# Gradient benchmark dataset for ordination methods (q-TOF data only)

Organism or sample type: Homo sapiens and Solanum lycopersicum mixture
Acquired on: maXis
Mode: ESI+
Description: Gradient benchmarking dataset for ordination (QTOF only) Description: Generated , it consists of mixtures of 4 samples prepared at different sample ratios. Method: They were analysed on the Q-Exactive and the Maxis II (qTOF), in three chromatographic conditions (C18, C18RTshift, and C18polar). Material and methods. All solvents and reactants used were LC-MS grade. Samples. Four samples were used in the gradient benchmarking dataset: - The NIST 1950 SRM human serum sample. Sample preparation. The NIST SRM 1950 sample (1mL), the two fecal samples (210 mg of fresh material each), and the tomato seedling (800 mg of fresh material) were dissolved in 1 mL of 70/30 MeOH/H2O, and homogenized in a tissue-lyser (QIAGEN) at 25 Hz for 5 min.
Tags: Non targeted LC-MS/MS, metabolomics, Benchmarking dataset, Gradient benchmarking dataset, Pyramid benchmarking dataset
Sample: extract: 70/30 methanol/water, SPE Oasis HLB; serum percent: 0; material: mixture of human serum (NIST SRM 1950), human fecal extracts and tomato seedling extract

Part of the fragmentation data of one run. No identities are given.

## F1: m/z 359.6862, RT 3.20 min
Peak m/z  Abund (%)
===================
95.064    18
110.070   100
112.073   12
156.077   26
213.161   14
222.111   33
226.103   13
243.092   32
243.118   22
252.132   31

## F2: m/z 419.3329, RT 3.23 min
Peak m/z  Abund (%)
===================
130.065   28
168.101   6
187.146   6
243.082   6
244.095   100
245.097   12
251.179   7
289.130   55
290.134   9
317.159   7

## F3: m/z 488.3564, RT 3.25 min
Peak m/z  Abund (%)
===================
161.097   14
161.133   32
271.206   99
272.210   15
273.225   17
381.280   39
410.304   45
428.316   100
429.319   37
470.324   18

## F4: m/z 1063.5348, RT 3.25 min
Peak m/z  Abund (%)
===================
145.048   7
163.059   11
295.104   7
325.114   11
331.229   10
427.284   14
445.295   100
446.297   31
447.298   7
607.348   11

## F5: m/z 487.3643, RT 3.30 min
Peak m/z  Abund (%)
===================
147.117   23
159.116   22
161.134   25
255.208   39
271.205   72
273.219   56
381.275   22
410.310   23
428.316   100
470.326   22

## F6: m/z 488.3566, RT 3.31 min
Peak m/z  Abund (%)
===================
161.133   20
271.206   66
272.209   13
381.279   33
382.282   9
410.305   39
411.307   10
428.316   100
429.320   31
470.327   14

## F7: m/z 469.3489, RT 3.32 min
Peak m/z  Abund (%)
===================
119.086   38
145.100   57
159.115   44
173.131   58
187.149   61
199.148   53
201.163   100
203.142   47
213.163   48
405.313   56

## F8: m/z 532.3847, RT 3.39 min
Peak m/z  Abund (%)
===================
161.132   19
253.196   14
297.222   17
315.235   47
425.304   31
454.334   35
472.340   100
473.344   23
514.351   19
529.340   15

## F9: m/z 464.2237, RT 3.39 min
Peak m/z  Abund (%)
===================
107.051   10
133.065   40
153.052   15
165.055   100
170.095   14
188.108   9
285.112   53
286.118   18
303.130   13
339.165   13

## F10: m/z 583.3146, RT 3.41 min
Peak m/z  Abund (%)
===================
386.219   9
422.152   13
521.293   30
522.296   13
523.271   100
524.274   31
558.019   12
565.280   81
566.280   37
567.287   9

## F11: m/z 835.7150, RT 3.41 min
Peak m/z  Abund (%)
===================
127.075   5
155.072   7
353.141   5
400.358   100
401.364   30
416.205   5
504.163   6
543.299   11
767.532   5
833.468   6

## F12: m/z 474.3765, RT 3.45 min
Peak m/z  Abund (%)
===================
149.096   18
161.132   24
255.211   25
273.221   96
274.224   20
385.310   30
396.327   14
414.337   100
415.339   27
456.347   10

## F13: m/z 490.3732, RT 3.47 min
Peak m/z  Abund (%)
===================
255.211   32
273.221   46
274.225   9
383.294   28
384.297   8
412.321   30
413.323   9
430.331   100
431.334   29
472.342   15

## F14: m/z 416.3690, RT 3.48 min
Peak m/z  Abund (%)
===================
126.127   13
147.116   14
161.132   96
162.136   13
255.210   74
256.214   16
273.221   100
274.225   22
398.342   92
399.345   29

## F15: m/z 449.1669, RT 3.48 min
Peak m/z  Abund (%)
===================
86.060    14
147.116   17
258.031   16
286.025   100
287.030   14
288.021   31
318.051   17
319.054   14
337.026   55
393.093   24

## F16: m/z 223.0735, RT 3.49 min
Peak m/z  Abund (%)
===================
133.012   17
169.032   41
190.999   63
191.995   23
196.977   21
207.031   74
208.035   22
209.012   100
210.011   15
214.989   21

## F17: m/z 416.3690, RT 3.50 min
Peak m/z  Abund (%)
===================
126.127   12
147.116   20
159.116   13
161.132   100
255.211   78
256.214   14
273.222   90
274.225   17
398.341   84
399.344   23

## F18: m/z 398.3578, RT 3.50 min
Peak m/z  Abund (%)
===================
98.096    100

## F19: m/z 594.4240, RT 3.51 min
Peak m/z  Abund (%)
===================
107.086   29
135.116   13
144.103   29
180.103   22
303.173   20
304.138   53
306.157   100
307.158   21
470.267   12
581.287   17

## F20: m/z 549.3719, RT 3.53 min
Peak m/z  Abund (%)
===================
245.163   7
257.166   32
285.161   20
299.174   32
300.183   85
301.186   17
423.248   7
424.258   100
425.265   40
547.360   11

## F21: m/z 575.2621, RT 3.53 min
Peak m/z  Abund (%)
===================
283.060   8
300.118   9
330.094   95
331.102   23
449.146   9
450.105   10
450.155   100
451.160   23
452.163   21
573.227   10

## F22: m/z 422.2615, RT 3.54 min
Peak m/z  Abund (%)
===================
108.078   5
130.064   100
131.068   8
168.102   42
169.102   4
180.102   36
293.186   5

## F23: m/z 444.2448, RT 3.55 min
Peak m/z  Abund (%)
===================
130.066   36
148.072   31
150.094   19
180.099   14
202.085   100
203.086   15
315.170   83
316.175   23
327.165   19
442.371   13

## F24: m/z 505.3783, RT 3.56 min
Peak m/z  Abund (%)
===================
180.101   12
185.132   6
255.186   100
256.191   53
257.195   7
349.277   7
378.257   8
379.262   9
380.262   6
503.336   7

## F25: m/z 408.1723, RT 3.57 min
Peak m/z  Abund (%)
===================
206.084   7
263.082   100
264.085   15
281.092   23
291.075   5
309.088   18

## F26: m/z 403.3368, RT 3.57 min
Peak m/z  Abund (%)
===================
159.115   4
385.309   7
400.358   55
401.361   100

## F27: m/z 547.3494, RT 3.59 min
Peak m/z  Abund (%)
===================
255.148   39
256.151   7
422.242   100
423.246   28
424.249   4

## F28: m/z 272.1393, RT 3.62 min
Peak m/z  Abund (%)
===================
115.055   51
116.055   7
135.044   36
143.048   34
159.041   10
171.044   25
173.059   11
184.075   4
201.055   100
202.059   17

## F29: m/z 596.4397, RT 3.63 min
Peak m/z  Abund (%)
===================
109.100   11
121.101   12
144.101   25
149.130   17
180.102   100
257.164   15
304.137   43
306.156   91
345.174   15
470.261   31

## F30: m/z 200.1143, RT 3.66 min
Peak m/z  Abund (%)
===================
106.064   26
107.073   16
108.043   16
109.051   100
110.050   6
167.073   6
185.083   9

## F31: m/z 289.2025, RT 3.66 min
Peak m/z  Abund (%)
===================
199.086   54
213.103   62
214.108   21
228.125   80
229.131   35
243.149   100
257.165   22
258.173   86
259.146   21
259.177   20

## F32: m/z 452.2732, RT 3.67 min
Peak m/z  Abund (%)
===================
130.066   6
132.079   11
145.053   7
159.114   6
160.075   100
161.077   8
180.100   10
213.161   7
253.194   14
381.312   8

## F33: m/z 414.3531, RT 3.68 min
Peak m/z  Abund (%)
===================
147.117   13
161.133   100
173.133   12
255.211   36
271.206   73
272.209   17
273.220   17
396.325   67
397.331   20
398.343   18

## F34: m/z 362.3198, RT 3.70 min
Peak m/z  Abund (%)
===================
91.054    42
92.055    5
119.085   4
145.064   4
146.094   6
161.136   4
270.242   100
271.246   18
291.291   4
318.284   5

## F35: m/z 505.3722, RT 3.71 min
Peak m/z  Abund (%)
===================
241.166   4
255.185   100
256.192   92
257.196   16
380.268   11
381.280   19
503.331   6
503.367   5

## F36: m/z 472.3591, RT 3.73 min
Peak m/z  Abund (%)
===================
145.100   15
149.095   18
161.132   43
253.195   14
271.205   100
272.212   29
383.297   44
394.310   15
412.320   100
413.326   26

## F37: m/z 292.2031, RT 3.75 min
Peak m/z  Abund (%)
===================
93.065    6
107.084   13
108.080   8
123.043   100
124.045   12
155.083   6
160.074   9
166.088   7
191.017   6
205.080   6

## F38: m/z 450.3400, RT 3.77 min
Peak m/z  Abund (%)
===================
147.117   37
158.079   31
161.132   32
175.147   40
201.162   67
213.164   30
215.178   55
321.259   52
339.269   86
414.301   100

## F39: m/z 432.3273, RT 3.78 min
Peak m/z  Abund (%)
===================
133.100   23
145.099   24
161.133   40
187.151   26
201.163   32
213.162   23
215.178   25
255.210   27
412.354   21
430.368   100

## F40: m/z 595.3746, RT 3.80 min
Peak m/z  Abund (%)
===================
180.102   100
181.104   13
303.170   15
345.180   5
470.265   8

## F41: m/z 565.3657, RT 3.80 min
Peak m/z  Abund (%)
===================
122.095   19
150.089   28
180.103   93
181.104   26
245.164   22
247.181   22
273.157   29
291.169   100
292.173   19
563.362   20

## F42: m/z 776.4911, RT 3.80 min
Peak m/z  Abund (%)
===================
155.073   6
180.101   100
303.166   12
305.188   9
359.198   33
360.215   9
409.168   8
484.282   91
485.285   26
622.034   7

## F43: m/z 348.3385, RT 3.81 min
Peak m/z  Abund (%)
===================
84.078    6
91.053    44
109.103   6
119.085   32
164.104   5
228.233   9
238.259   5
256.224   7
256.263   100
257.267   17

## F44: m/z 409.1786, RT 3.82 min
Peak m/z  Abund (%)
===================
105.068   47
107.081   45
147.115   61
155.069   34
180.103   37
241.107   36
255.205   35
257.036   40
268.135   34
289.103   100

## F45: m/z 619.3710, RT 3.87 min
Peak m/z  Abund (%)
===================
148.073   13
202.084   69
315.168   100
316.171   18
327.168   28
393.971   14
475.993   13
477.989   26
540.006   66
558.016   22

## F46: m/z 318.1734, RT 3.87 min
Peak m/z  Abund (%)
===================
120.085   7
138.091   11
162.090   10
180.102   100
201.163   6
206.050   36
224.056   35
240.051   13
242.069   83
243.072   12

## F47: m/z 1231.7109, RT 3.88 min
Peak m/z  Abund (%)
===================
155.069   4
349.147   6
367.153   10
456.218   19
457.221   6
510.228   42
511.229   15
635.311   100
636.313   39
637.316   8

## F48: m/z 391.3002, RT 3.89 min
Peak m/z  Abund (%)
===================
145.101   21
147.117   28
159.116   22
161.132   22
199.148   23
201.164   30
215.179   100
309.257   29
327.268   45
355.265   23

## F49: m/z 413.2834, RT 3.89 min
Peak m/z  Abund (%)
===================
133.102   48
147.117   100
149.129   39
155.010   38
161.132   40
171.117   45
215.178   81
217.154   35
321.258   39
397.315   49

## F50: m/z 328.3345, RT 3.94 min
Peak m/z  Abund (%)
===================
149.058   13
170.152   20
175.040   74
185.057   31
186.148   12
186.221   100
188.164   82
189.165   24
201.088   13
255.155   13

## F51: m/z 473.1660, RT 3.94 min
Peak m/z  Abund (%)
===================
173.131   51
175.146   49
177.163   42
187.149   61
189.163   65
199.147   37
201.162   60
203.182   41
205.157   100
407.332   46

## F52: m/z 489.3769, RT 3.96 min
Peak m/z  Abund (%)
===================
145.101   19
159.118   19
175.149   22
177.163   23
187.149   34
189.163   54
201.164   66
205.159   100
219.174   37
407.330   39

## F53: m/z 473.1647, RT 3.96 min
Peak m/z  Abund (%)
===================
119.085   48
133.098   31
159.118   50
175.148   32
177.162   50
187.147   62
189.163   44
199.149   34
201.165   73
205.159   100

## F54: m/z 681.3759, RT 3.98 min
Peak m/z  Abund (%)
===================
243.089   22
244.095   6
377.140   19
378.154   100
379.155   18
563.260   5

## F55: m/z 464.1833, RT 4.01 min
Peak m/z  Abund (%)
===================
161.107   20
201.085   25
254.107   20
256.125   39
270.140   100
271.150   30
282.140   40
296.155   66
297.166   33
386.186   50

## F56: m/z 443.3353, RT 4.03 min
Peak m/z  Abund (%)
===================
123.080   8
123.119   16
149.098   11
151.076   100
152.078   16
177.090   13
191.106   29
201.171   12
253.194   8
441.294   17

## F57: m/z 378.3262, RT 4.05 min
Peak m/z  Abund (%)
===================
95.058    15
122.069   5
122.085   5
240.270   5
303.282   4
305.296   100
306.298   18
332.306   44
333.309   11
334.323   14

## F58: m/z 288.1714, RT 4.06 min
Peak m/z  Abund (%)
===================
135.043   100
136.049   5
138.090   32

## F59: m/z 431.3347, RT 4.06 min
Peak m/z  Abund (%)
===================
105.070   11
133.064   100
135.079   11
147.116   21
159.120   10
173.130   14
203.139   11
253.189   18
254.193   11
271.210   30

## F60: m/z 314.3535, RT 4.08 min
Peak m/z  Abund (%)
===================
84.957    20
119.090   22
133.103   19
141.069   16
172.166   20
174.188   49
183.084   15
186.223   100
187.222   35
257.225   22

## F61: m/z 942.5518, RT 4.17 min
Peak m/z  Abund (%)
===================
143.118   14
290.083   47
359.133   15
387.134   68
472.221   20
500.218   100
501.222   18
613.299   54
614.301   19
842.401   14

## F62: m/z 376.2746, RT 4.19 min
Peak m/z  Abund (%)
===================
135.116   27
147.116   32
208.142   23
209.128   77
218.130   28
275.175   35
292.203   74
293.186   48
302.186   100
357.280   25

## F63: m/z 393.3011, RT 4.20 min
Peak m/z  Abund (%)
===================
119.085   6
209.128   6
292.203   7
293.182   9
302.185   21
376.260   100
377.261   20

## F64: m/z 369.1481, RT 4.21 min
Peak m/z  Abund (%)
===================
117.033   16
136.050   9
145.028   77
146.034   9
149.060   10
161.059   15
177.054   100
225.089   10
253.087   23
285.113   12

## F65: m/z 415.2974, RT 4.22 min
Peak m/z  Abund (%)
===================
105.070   23
109.101   24
133.100   31
135.115   29
147.115   32
159.113   29
161.131   46
175.148   23
255.211   27
357.279   100

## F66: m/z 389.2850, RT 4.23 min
Peak m/z  Abund (%)
===================
119.085   23
159.116   33
161.133   18
173.133   20
211.148   19
213.162   21
215.181   100
325.253   85
326.258   26
353.248   18

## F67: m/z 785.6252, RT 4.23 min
Peak m/z  Abund (%)
===================
135.115   8
147.114   9
221.162   9
261.186   10
325.248   10
339.270   18
357.278   100
358.283   25
501.357   9
503.371   27

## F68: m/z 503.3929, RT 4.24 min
Peak m/z  Abund (%)
===================
171.111   40
205.094   48
221.187   46
225.159   42
255.188   45
337.263   39
447.252   40
463.238   100
501.314   41
501.348   58

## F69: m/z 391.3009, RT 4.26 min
Peak m/z  Abund (%)
===================
145.101   58
149.132   21
199.148   27
201.164   23
213.164   19
215.180   24
309.257   100
310.261   22
337.253   21
355.262   45

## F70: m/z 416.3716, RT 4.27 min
Peak m/z  Abund (%)
===================
107.086   5
133.100   5
147.116   7
215.182   7
255.210   16
273.219   12
355.260   6
413.268   28
414.271   100

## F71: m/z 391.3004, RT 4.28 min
Peak m/z  Abund (%)
===================
145.101   60
149.132   23
199.148   28
201.163   23
213.164   23
215.179   23
309.258   100
310.261   21
337.252   21
355.263   47

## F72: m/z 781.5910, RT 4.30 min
Peak m/z  Abund (%)
===================
309.258   79
310.261   19
337.253   27
338.256   7
355.264   100
356.267   25
373.274   93
374.277   24
391.284   28
392.287   9

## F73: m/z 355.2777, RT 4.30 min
Peak m/z  Abund (%)
===================
145.099   69
147.115   18
149.131   24
159.116   16
199.151   33
201.164   15
213.159   15
227.178   17
309.257   100
310.261   30

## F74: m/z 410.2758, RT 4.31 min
Peak m/z  Abund (%)
===================
121.100   26
145.102   42
147.114   24
199.149   40
201.166   27
215.182   29
227.143   33
309.264   100
310.254   33
355.262   82

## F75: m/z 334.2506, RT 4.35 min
Peak m/z  Abund (%)
===================
86.095    18
112.075   22
123.043   100
123.104   4
124.043   5
137.055   4
156.138   4
163.069   6
211.194   4
224.200   10

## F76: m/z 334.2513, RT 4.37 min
Peak m/z  Abund (%)
===================
86.096    54
112.074   16
123.043   100
124.048   7
149.061   8
154.119   7
224.202   15
316.229   4

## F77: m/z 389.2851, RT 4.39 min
Peak m/z  Abund (%)
===================
145.101   46
147.116   93
159.117   21
199.147   41
211.148   27
213.163   41
307.242   32
325.253   100
326.256   22
353.246   25

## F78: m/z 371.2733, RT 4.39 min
Peak m/z  Abund (%)
===================
145.100   70
147.116   100
159.116   23
185.132   20
197.133   31
199.148   45
213.163   27
307.243   19
325.254   46
353.247   16

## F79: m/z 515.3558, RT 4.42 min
Peak m/z  Abund (%)
===================
165.089   18
255.206   19
351.251   19
427.206   14
445.234   23
491.304   11
497.325   100
498.332   24
499.340   28
513.353   35

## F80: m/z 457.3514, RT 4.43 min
Peak m/z  Abund (%)
===================
137.093   11
159.117   14
161.135   11
165.092   100
166.095   15
201.162   12
203.178   12
233.158   11
285.248   18
455.310   16

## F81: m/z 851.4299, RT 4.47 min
Peak m/z  Abund (%)
===================
285.243   38
286.248   8
408.254   9
426.262   21
437.193   100
437.287   4
438.199   22
439.195   5

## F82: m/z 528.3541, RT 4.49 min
Peak m/z  Abund (%)
===================
147.118   48
187.145   41
201.164   51
215.179   60
218.083   38
229.160   43
236.092   67
321.256   62
339.269   86
492.309   100

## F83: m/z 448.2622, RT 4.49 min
Peak m/z  Abund (%)
===================
120.963   11
147.120   14
187.147   9
195.000   27
285.242   76
286.243   11
325.226   11
387.201   9
405.203   100
406.204   23

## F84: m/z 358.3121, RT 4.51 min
Peak m/z  Abund (%)
===================
85.028    28
129.075   5
144.106   5
169.103   5
186.222   15
197.190   5
198.182   6
216.195   18
337.204   10
356.353   100

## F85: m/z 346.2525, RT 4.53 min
Peak m/z  Abund (%)
===================
93.070    11
107.044   12
123.044   100
124.044   16
133.100   8
145.065   10
149.059   19
163.078   14
175.078   9
191.107   9

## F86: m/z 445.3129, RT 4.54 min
Peak m/z  Abund (%)
===================
165.128   33
181.124   30
227.144   41
265.160   34
301.181   31
331.227   30
391.262   28
409.273   60
427.283   100
428.285   44

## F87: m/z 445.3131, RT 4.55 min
Peak m/z  Abund (%)
===================
165.126   27
173.094   33
227.143   33
265.158   28
283.169   24
301.181   27
331.227   28
409.273   58
427.285   100
428.287   36

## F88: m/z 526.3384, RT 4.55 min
Peak m/z  Abund (%)
===================
145.101   36
149.131   13
199.148   17
201.163   11
213.164   9
215.179   11
309.257   100
310.260   30
337.252   28
355.262   45

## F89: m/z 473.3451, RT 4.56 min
Peak m/z  Abund (%)
===================
95.087    15
105.069   16
121.102   21
133.103   14
173.133   26
177.162   100
187.151   36
189.164   18
219.139   24
233.157   43

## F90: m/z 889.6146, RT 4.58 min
Peak m/z  Abund (%)
===================
313.218   6
331.230   29
332.230   6
409.274   5
427.284   22
428.286   6
443.316   5
445.295   100
446.299   37
447.303   10

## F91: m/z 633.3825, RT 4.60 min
Peak m/z  Abund (%)
===================
85.027    64
91.053    56
95.084    93
109.101   67
117.068   64
130.087   100
131.086   50
144.100   59
411.254   61
472.344   45

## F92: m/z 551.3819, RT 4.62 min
Peak m/z  Abund (%)
===================
124.076   6
136.112   54
180.102   100
181.106   13
259.180   32
260.183   7
301.193   8
426.277   12

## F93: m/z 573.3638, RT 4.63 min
Peak m/z  Abund (%)
===================
146.056   24
148.071   20
202.083   100
203.085   6
281.160   14
315.166   67
316.175   14
327.168   30
328.174   11
551.282   9

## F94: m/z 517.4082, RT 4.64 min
Peak m/z  Abund (%)
===================
184.008   9
252.268   20
264.268   25
467.270   20
487.319   15
487.377   100
488.375   54
499.322   9
514.361   11
515.366   52

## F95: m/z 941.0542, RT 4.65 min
Peak m/z  Abund (%)
===================
129.100   8
187.108   100
188.111   13
209.094   11
298.137   11
316.148   9
499.291   6
720.366   5
849.400   5

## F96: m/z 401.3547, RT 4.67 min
Peak m/z  Abund (%)
===================
115.086   100
116.069   48
121.102   16
133.099   13
133.971   20
141.066   13
158.080   15
159.114   14
197.135   10
366.301   14

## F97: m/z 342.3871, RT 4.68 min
Peak m/z  Abund (%)
===================
133.067   8
137.062   7
144.090   8
159.077   7
184.207   48
186.221   100
187.229   9
202.170   7
202.217   81
203.220   8

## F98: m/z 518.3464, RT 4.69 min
Peak m/z  Abund (%)
===================
104.106   13
124.999   8
184.073   100
185.078   6
394.198   5
487.384   8
515.375   9
516.369   4
518.350   12

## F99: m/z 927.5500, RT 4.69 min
Peak m/z  Abund (%)
===================
171.115   23
183.150   16
187.107   100
274.087   19
371.138   70
372.147   23
456.232   25
484.225   61
485.226   23
583.288   45

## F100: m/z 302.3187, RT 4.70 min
Peak m/z  Abund (%)
===================
88.072    15
106.087   35
107.050   17
138.045   18
146.101   16
177.057   16
258.278   27
259.287   16
284.295   100
285.302   17
